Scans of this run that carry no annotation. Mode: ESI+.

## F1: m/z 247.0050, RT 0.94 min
77.0392 (37)
90.9032 (36)
99.0017 (50)
99.9082 (36)
108.9127 (39)
109.9778 (56)
110.0277 (58)
110.9847 (39)
124.9993 (227)
125.9708 (96)
126.9981 (48)
127.9856 (46)
140.9952 (212)
143.0113 (611)
143.9836 (256)
150.0563 (31)
152.8889 (47)
153.8929 (185)
159.0057 (999)
168.8322 (30)
168.9170 (150)
168.9921 (314)
170.8941 (35)
171.9041 (440)
171.9786 (53)
173.8917 (31)
186.8071 (35)
186.9278 (363)
187.0020 (534)
187.9287 (31)
189.9089 (61)
204.9439 (36)
210.9944 (41)

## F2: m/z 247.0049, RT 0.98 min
79.0202 (41)
90.9028 (144)
97.0087 (86)
99.0017 (33)
108.9129 (53)
109.9785 (43)
113.0248 (40)
124.9997 (240)
125.9706 (152)
126.9213 (81)
135.9285 (35)
140.9960 (237)
141.9329 (32)
142.9679 (61)
143.0114 (696)
143.9829 (415)
153.8928 (194)
153.9620 (31)
156.9796 (33)
157.0173 (39)
159.0071 (999)
166.9949 (78)
168.9197 (160)
168.9924 (106)
171.9034 (370)
172.9106 (52)
173.9030 (35)
181.0356 (45)
182.0178 (40)
186.9290 (425)
186.9634 (35)
187.0033 (490)
189.9141 (99)
201.0226 (38)
204.9355 (73)

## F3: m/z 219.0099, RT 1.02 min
88.9903 (33)
90.9886 (34)
97.0079 (55)
98.9760 (34)
99.0025 (180)
108.0120 (82)
110.9872 (91)
122.9846 (79)
125.9714 (73)
140.9979 (363)
143.9283 (32)
143.9842 (400)
153.9209 (50)
157.0148 (44)
158.9081 (61)
158.9544 (132)
159.0075 (999)
168.9639 (30)
176.9518 (88)
206.9731 (49)
219.0115 (308)

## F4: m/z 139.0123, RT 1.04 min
77.9876 (56)
78.9960 (430)
79.0203 (115)
88.9951 (69)
96.0070 (66)
97.0064 (999)
99.0023 (74)
100.9381 (33)
100.9954 (41)
104.9572 (99)
118.0154 (91)
120.9903 (72)
122.9685 (104)
123.9774 (43)
125.9561 (54)

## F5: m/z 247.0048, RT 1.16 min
71.9271 (31)
90.9044 (101)
93.9822 (63)
108.8961 (47)
108.9116 (72)
109.9802 (69)
118.9121 (39)
125.0020 (137)
125.9740 (57)
126.9239 (46)
140.9977 (177)
141.9885 (35)
143.0111 (452)
143.8203 (37)
143.9818 (249)
153.8925 (179)
157.0106 (32)
159.0078 (999)
168.9157 (177)
168.9920 (138)
171.9044 (349)
171.9800 (65)
185.0087 (62)
186.9278 (738)
187.0006 (563)
189.9132 (83)
205.0342 (31)
236.9344 (35)

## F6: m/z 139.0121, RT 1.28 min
71.9781 (32)
77.9560 (39)
78.9967 (131)
79.0213 (111)
87.9903 (41)
88.9912 (55)
92.9888 (42)
97.0065 (999)
104.9570 (100)
104.9952 (48)
105.9698 (52)
108.9919 (51)
109.0134 (96)
109.9811 (50)
122.9686 (56)
123.0011 (32)
123.9782 (44)
125.9624 (60)

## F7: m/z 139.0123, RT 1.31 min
76.9636 (130)
78.9966 (385)
79.0225 (143)
81.0187 (47)
87.9900 (38)
88.0091 (32)
88.9916 (44)
89.0623 (50)
89.9929 (41)
92.9816 (71)
97.0071 (999)
99.0161 (54)
104.9567 (91)
109.0104 (55)
115.0166 (37)
118.0151 (122)
118.9984 (43)
120.9914 (78)
122.9714 (130)
123.9750 (86)
124.9986 (31)

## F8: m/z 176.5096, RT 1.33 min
76.9974 (58)
77.9873 (46)
86.0028 (351)
86.9923 (102)
95.0087 (999)
96.0034 (135)
104.0135 (525)
105.0137 (32)
107.0006 (45)
116.0054 (375)
118.0001 (42)
125.0105 (193)
146.0073 (200)

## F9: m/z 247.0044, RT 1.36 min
87.9050 (34)
90.9042 (133)
97.0125 (39)
109.9787 (57)
125.0010 (177)
125.9700 (151)
128.8937 (34)
140.9942 (90)
141.0154 (41)
143.0114 (323)
143.9825 (317)
153.8945 (199)
157.0110 (89)
159.0065 (999)
168.8943 (42)
168.9195 (155)
168.9912 (181)
171.9041 (654)
185.0059 (73)
186.9282 (461)
187.0022 (585)
187.0680 (48)
189.9127 (58)
204.9377 (110)
204.9733 (38)

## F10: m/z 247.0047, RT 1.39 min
70.9557 (38)
78.9874 (39)
79.0197 (52)
90.9035 (151)
96.9092 (33)
99.0050 (32)
105.9148 (38)
108.9125 (75)
117.0158 (36)
120.9128 (35)
125.0008 (445)
126.9282 (35)
140.9956 (226)
142.9775 (73)
143.0117 (631)
143.9820 (473)
153.8934 (246)
157.0070 (70)
159.0072 (999)
163.0219 (32)
168.9178 (235)
168.9907 (162)
171.9043 (557)
171.9749 (60)
177.0168 (38)
185.0699 (32)
186.9267 (470)
187.0010 (946)
187.9971 (40)

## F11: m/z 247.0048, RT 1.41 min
88.9904 (36)
90.9019 (113)
97.0056 (69)
108.9119 (96)
123.0069 (40)
124.9992 (315)
127.9882 (65)
140.9962 (206)
143.0136 (450)
143.9816 (330)
150.9535 (43)
153.8932 (193)
159.0071 (999)
168.9160 (242)
168.9907 (350)
171.9032 (387)
171.9795 (130)
174.9470 (30)
185.0041 (53)
186.9272 (499)
186.9999 (382)
189.9191 (117)

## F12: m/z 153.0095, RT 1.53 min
72.9399 (45)
73.9368 (41)
74.9265 (70)
78.9945 (312)
79.0161 (51)
88.9922 (109)
90.9478 (42)
90.9788 (31)
92.0092 (31)
95.0277 (36)
97.0072 (999)
100.0069 (39)
101.0131 (167)
104.9930 (231)
106.9726 (57)
108.0810 (31)
108.9918 (68)
109.0112 (105)
109.9943 (32)
110.0181 (36)
118.0153 (117)
122.9720 (65)
123.0066 (237)
138.9500 (32)
138.9988 (52)
140.9773 (229)
141.0152 (188)
141.9857 (196)
142.0138 (32)
150.9661 (67)

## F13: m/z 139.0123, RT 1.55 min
76.9609 (47)
78.9956 (293)
79.0229 (107)
88.9931 (77)
91.0066 (96)
95.0088 (77)
96.0060 (143)
97.0064 (999)
99.0026 (56)
104.0115 (50)
104.9585 (175)
106.9730 (76)
107.9457 (45)
108.9741 (42)
108.9886 (47)
109.0099 (69)
116.9981 (45)
118.0160 (126)
120.9882 (74)
122.9706 (102)
123.9741 (99)
124.9660 (37)
125.9548 (40)
128.9819 (41)

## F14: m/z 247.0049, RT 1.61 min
79.0216 (45)
90.9027 (135)
92.9006 (55)
108.9165 (81)
123.0087 (33)
124.9996 (223)
126.9240 (109)
127.9912 (36)
140.9963 (170)
141.0168 (115)
143.0121 (522)
143.9830 (136)
146.9107 (53)
159.0068 (999)
168.9178 (314)
168.9920 (323)
171.9028 (381)
171.9810 (53)
173.9052 (32)
186.9287 (461)
187.0004 (441)
188.9310 (45)
189.9129 (201)
204.9386 (85)

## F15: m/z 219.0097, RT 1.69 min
79.0287 (84)
80.9929 (37)
84.9499 (31)
95.1099 (47)
96.0712 (66)
97.0040 (54)
99.0003 (48)
120.0214 (44)
120.9797 (92)
122.9845 (51)
131.9712 (46)
133.9620 (38)
135.9547 (59)
140.9968 (118)
141.9891 (50)
143.0824 (44)
143.9863 (326)
144.1171 (31)
144.9695 (40)
157.0108 (34)
158.9539 (66)
159.0074 (999)
168.9444 (75)
200.9927 (37)
219.0090 (56)

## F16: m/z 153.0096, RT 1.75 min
78.9955 (407)
79.0220 (124)
88.9945 (95)
90.9798 (67)
97.0069 (999)
97.9812 (44)
100.0031 (34)
101.0126 (129)
104.9939 (142)
108.9570 (39)
109.0117 (65)
110.0188 (228)
111.0248 (49)
117.9794 (31)
118.0175 (107)
122.9691 (55)
123.0097 (54)
139.0000 (46)
140.9800 (593)
141.0168 (330)
141.9883 (195)

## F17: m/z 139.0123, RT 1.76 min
78.9953 (526)
79.0207 (192)
86.9896 (61)
90.9755 (38)
91.9228 (36)
92.9831 (32)
96.9578 (47)
97.0082 (999)
100.0021 (41)
101.9995 (49)
104.9569 (109)
106.0077 (41)
108.9713 (31)
109.0058 (48)
110.0067 (57)
114.9514 (33)
115.1262 (34)
117.0088 (44)
118.0170 (107)
120.9858 (108)
122.9694 (68)
123.0030 (33)
124.9703 (42)
125.9545 (31)
127.0093 (57)
135.9511 (37)

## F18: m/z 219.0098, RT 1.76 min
78.9969 (63)
79.0186 (49)
80.0248 (90)
91.9519 (72)
97.0086 (128)
98.9740 (41)
99.0033 (75)
105.0689 (60)
125.9716 (69)
134.9577 (33)
135.9649 (48)
138.9625 (63)
139.0055 (58)
140.9968 (214)
141.9879 (36)
143.9306 (59)
143.9821 (319)
151.9726 (35)
152.9672 (46)
158.9514 (95)
159.0058 (999)
161.0068 (62)
167.0020 (39)
176.9776 (55)
180.9598 (45)
182.9793 (32)
201.0038 (41)
203.9779 (45)
219.0059 (46)

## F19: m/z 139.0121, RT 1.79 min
76.9608 (48)
78.9955 (236)
79.0226 (79)
87.9999 (30)
90.9777 (31)
91.9874 (33)
95.0077 (36)
95.9931 (35)
96.0064 (55)
97.0071 (999)
97.9934 (99)
99.0065 (62)
104.0164 (52)
109.0090 (90)
115.0230 (31)
122.9725 (136)
123.9729 (30)
125.9785 (48)
135.9381 (31)

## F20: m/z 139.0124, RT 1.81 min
78.9944 (297)
79.0204 (151)
80.9923 (51)
84.9864 (62)
86.9939 (100)
88.9918 (150)
90.9801 (36)
97.0071 (999)
102.9978 (32)
104.9576 (31)
109.0068 (77)
115.0196 (74)
120.9867 (69)
122.9682 (146)
125.0309 (34)
125.9513 (48)
125.9723 (58)

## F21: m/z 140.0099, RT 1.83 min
76.9549 (76)
78.9970 (618)
79.0210 (97)
80.9899 (142)
97.0072 (999)
99.0008 (808)
108.9967 (193)
110.0059 (109)
115.0202 (109)
120.9494 (84)
122.9685 (90)
123.9744 (47)
124.9622 (49)
124.9997 (58)
125.9751 (78)

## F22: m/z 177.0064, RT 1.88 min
76.9976 (49)
79.0201 (34)
86.0035 (194)
86.9946 (131)
87.9986 (35)
95.0082 (999)
96.0070 (260)
97.0058 (65)
102.9535 (35)
104.0129 (429)
105.0108 (127)
107.9993 (40)
108.9968 (39)
116.0053 (248)
117.0028 (260)
118.0012 (90)
118.9977 (55)
125.0103 (79)
126.0091 (91)
147.0048 (86)
159.0054 (31)
174.9844 (65)

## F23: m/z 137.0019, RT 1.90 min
76.9978 (90)
77.0754 (46)
77.9886 (441)
78.0990 (32)
85.9665 (55)
86.0035 (440)
86.9921 (761)
87.9896 (32)
90.8987 (30)
90.9480 (54)
95.0086 (999)
95.9755 (34)
95.9969 (661)
97.0025 (297)
100.0014 (37)
100.9923 (42)
104.0141 (759)
106.0074 (41)
106.9986 (34)
108.0104 (38)
109.0050 (50)
117.0000 (126)
118.9455 (89)
119.9433 (40)
125.0086 (50)

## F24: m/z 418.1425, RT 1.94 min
95.0580 (69)
99.0132 (82)
125.0178 (46)
126.0238 (485)
128.0163 (57)
132.0684 (34)
147.0940 (31)
149.0547 (75)
151.0360 (61)
153.1314 (42)
161.0612 (65)
170.0756 (51)
184.0900 (48)
185.0986 (999)
186.1039 (95)
190.0638 (359)
191.0687 (209)
192.0708 (72)
204.0813 (53)
221.0269 (186)
222.0286 (44)
247.1354 (37)
253.0809 (48)
282.1013 (110)
283.1001 (43)
284.0837 (30)
298.1006 (65)
313.9176 (36)
315.0774 (170)
316.0863 (85)
331.0739 (146)
341.0025 (45)
374.1541 (580)
375.1559 (158)
418.1445 (521)

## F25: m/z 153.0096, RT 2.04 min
78.9958 (325)
79.0193 (37)
88.9930 (46)
90.9681 (36)
92.0084 (48)
97.0067 (999)
100.0055 (56)
101.0147 (105)
101.0342 (34)
104.9949 (89)
107.0038 (36)
108.9882 (54)
109.0091 (131)
110.0186 (133)
114.0045 (41)
116.9976 (39)
118.0155 (78)
122.9682 (36)
123.0080 (322)
123.9776 (49)
123.9980 (35)
127.0030 (56)
138.9890 (41)
140.9776 (139)
141.0153 (212)
141.9873 (154)
143.9910 (51)

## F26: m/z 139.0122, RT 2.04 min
78.0139 (66)
78.9960 (329)
79.0185 (205)
87.9918 (92)
88.9933 (41)
90.9770 (36)
91.9819 (94)
93.9884 (43)
96.0077 (80)
97.0067 (999)
98.0051 (52)
98.9996 (50)
100.0026 (37)
101.0036 (120)
104.0136 (106)
106.9990 (62)
108.9912 (55)
110.9960 (76)
115.0175 (171)
120.9649 (64)
120.9921 (57)
121.9940 (73)
122.9721 (80)
123.9789 (149)
124.9891 (42)
125.9450 (43)

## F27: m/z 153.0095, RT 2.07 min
72.9244 (68)
74.9846 (57)
78.9967 (135)
79.0214 (191)
84.0078 (44)
87.9047 (65)
90.9799 (186)
92.0076 (45)
97.0063 (999)
100.0032 (38)
100.9937 (35)
101.0124 (146)
104.9584 (37)
104.9958 (118)
105.9995 (44)
108.9877 (62)
109.0109 (48)
110.0179 (115)
118.0164 (302)
120.9871 (33)
122.9659 (38)
123.0067 (230)
126.9993 (68)
132.0130 (31)
137.9188 (33)
138.9998 (62)
140.9778 (292)
141.0176 (349)
141.9821 (54)
142.0177 (49)
143.9606 (33)
150.9626 (91)

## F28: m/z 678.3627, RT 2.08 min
86.0951 (90)
114.0548 (60)
127.0318 (133)
137.0594 (34)
168.1023 (42)
180.1494 (94)
184.0913 (40)
185.0984 (53)
186.1063 (41)
634.3771 (999)
635.3799 (305)
636.3788 (76)
678.3676 (633)

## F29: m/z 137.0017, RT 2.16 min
71.0065 (41)
76.9976 (93)
77.9875 (165)
79.9829 (65)
83.0152 (65)
86.0042 (282)
86.9918 (565)
87.9281 (49)
95.0081 (999)
95.9984 (529)
97.0048 (120)
98.9874 (39)
102.9476 (56)
103.9938 (82)
104.0134 (544)
106.9999 (36)
116.0045 (171)
123.0123 (31)
123.9489 (43)
125.0112 (124)

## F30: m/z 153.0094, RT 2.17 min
73.9365 (32)
78.9956 (379)
88.9882 (38)
90.9790 (74)
97.0073 (999)
101.0145 (100)
101.9992 (33)
104.9939 (146)
105.9934 (30)
107.9816 (33)
108.9902 (110)
110.0206 (102)
115.0152 (105)
118.0135 (40)
122.9680 (83)
123.0077 (119)
125.0039 (51)
140.9799 (327)
141.0165 (119)
141.9872 (66)
143.0031 (59)

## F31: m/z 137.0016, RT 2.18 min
76.9997 (106)
77.9878 (175)
86.0030 (319)
86.9926 (758)
87.9985 (32)
95.0087 (639)
95.9978 (999)
100.9807 (31)
104.0131 (379)
105.0058 (55)
107.9880 (41)
113.0107 (53)
116.0060 (165)
118.0051 (63)
125.0111 (90)

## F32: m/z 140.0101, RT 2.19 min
76.9611 (40)
78.9969 (228)
80.9901 (150)
88.9918 (91)
95.9760 (47)
96.9772 (34)
97.0074 (999)
99.0032 (275)
104.9615 (60)
106.9333 (127)
106.9668 (72)
106.9920 (67)
108.9873 (133)
119.0145 (74)
122.9522 (110)
122.9764 (156)
123.0046 (52)
123.9767 (65)
124.9723 (88)
124.9999 (65)
125.9832 (37)
127.9486 (75)

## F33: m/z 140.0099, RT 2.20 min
76.0672 (161)
78.9897 (547)
79.0189 (156)
80.9933 (284)
88.9897 (298)
90.9799 (113)
97.0074 (999)
99.0015 (509)
104.9966 (192)
108.9709 (126)
110.0050 (127)
113.0205 (114)
115.0180 (96)
117.0215 (198)
118.9963 (159)
122.9690 (146)
124.9594 (180)
127.9901 (180)
134.9571 (77)

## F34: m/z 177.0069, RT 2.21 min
76.9968 (78)
77.9860 (62)
86.0026 (276)
86.9993 (117)
87.9958 (41)
95.0085 (999)
96.0057 (239)
97.0011 (82)
104.0140 (415)
105.0134 (67)
107.0002 (50)
108.9958 (80)
116.0056 (232)
117.0025 (162)
117.9999 (111)
125.0107 (37)
126.0104 (83)
146.0076 (55)
147.0048 (83)

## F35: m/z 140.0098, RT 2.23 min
78.9585 (95)
78.9879 (123)
80.9931 (252)
88.9895 (303)
97.0062 (999)
99.0013 (836)
101.9941 (141)
105.9701 (94)
107.0079 (162)
107.9634 (118)
108.9903 (65)
109.9592 (90)
110.0112 (100)
110.9840 (69)
111.9533 (56)
115.0179 (219)
117.0173 (180)
119.0166 (83)
122.9617 (88)
124.9652 (353)
125.0007 (88)
125.9711 (87)
126.9958 (69)
138.1757 (50)
140.0117 (110)

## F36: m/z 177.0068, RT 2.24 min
76.9970 (73)
86.0026 (235)
86.9952 (147)
87.9969 (110)
95.0083 (999)
96.0073 (228)
97.0046 (65)
104.0137 (449)
105.0124 (164)
106.0098 (34)
107.9974 (33)
108.9916 (50)
116.0056 (208)
117.0028 (197)
117.9991 (72)
125.0099 (62)
126.0086 (106)
127.0093 (42)
147.0034 (86)

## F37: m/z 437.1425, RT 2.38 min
79.0220 (148)
93.0346 (62)
97.0638 (54)
109.0643 (128)
125.0581 (246)
135.0414 (60)
136.1095 (57)
137.0961 (70)
141.0531 (84)
142.0049 (62)
148.0771 (101)
149.1060 (59)
153.0510 (121)
160.0783 (109)
162.0921 (78)
165.0887 (292)
175.0706 (80)
176.0728 (80)
178.1241 (81)
179.0475 (62)
179.0710 (549)
194.1115 (81)
195.9973 (59)
197.0830 (230)
206.1140 (99)
207.1030 (185)
220.0945 (97)
237.1478 (61)
252.1256 (96)
280.1190 (643)
344.1446 (66)
384.1440 (69)
393.1601 (121)
402.1494 (124)
420.1735 (233)
437.1462 (999)

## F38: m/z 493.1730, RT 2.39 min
75.9216 (68)
79.0200 (999)
86.0944 (57)
111.0772 (60)
129.0759 (100)
132.9815 (62)
141.0615 (59)
142.0247 (70)
145.0034 (59)
145.0266 (73)
145.1071 (83)
150.9521 (58)
150.9821 (58)
162.1329 (64)
163.0273 (76)
176.0381 (59)
177.0566 (72)
189.0216 (70)
197.0979 (62)
197.9924 (66)
199.0249 (60)
209.0207 (73)
213.0933 (58)
214.0496 (85)
225.0214 (71)
249.0990 (60)
250.1503 (93)
259.1712 (62)
277.1054 (66)
322.1017 (63)
335.1453 (60)
336.1947 (59)
337.0071 (58)
338.1820 (107)
343.1313 (93)
413.1014 (104)

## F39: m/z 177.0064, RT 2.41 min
77.9876 (32)
86.0027 (269)
86.9923 (106)
91.0539 (42)
95.0086 (999)
96.0067 (318)
96.9995 (115)
104.0139 (511)
105.0122 (119)
106.0116 (69)
108.9937 (53)
116.0057 (334)
117.0025 (124)
117.9999 (91)
119.9987 (42)
125.0110 (146)
126.0080 (96)
146.0078 (54)
147.0050 (91)

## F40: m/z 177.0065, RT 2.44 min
76.9974 (36)
77.9869 (49)
86.0030 (199)
86.9967 (104)
87.9996 (89)
91.0540 (52)
95.0089 (999)
96.0063 (190)
97.0009 (77)
104.0141 (277)
105.0135 (115)
106.9990 (34)
108.9973 (49)
116.0051 (233)
117.0035 (126)
117.9998 (66)
118.9933 (32)
125.0111 (105)
126.0083 (44)
146.0072 (41)
147.0061 (47)

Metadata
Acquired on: Maxis II HD Bruker q-TOF
Sample: run type: standard
Project: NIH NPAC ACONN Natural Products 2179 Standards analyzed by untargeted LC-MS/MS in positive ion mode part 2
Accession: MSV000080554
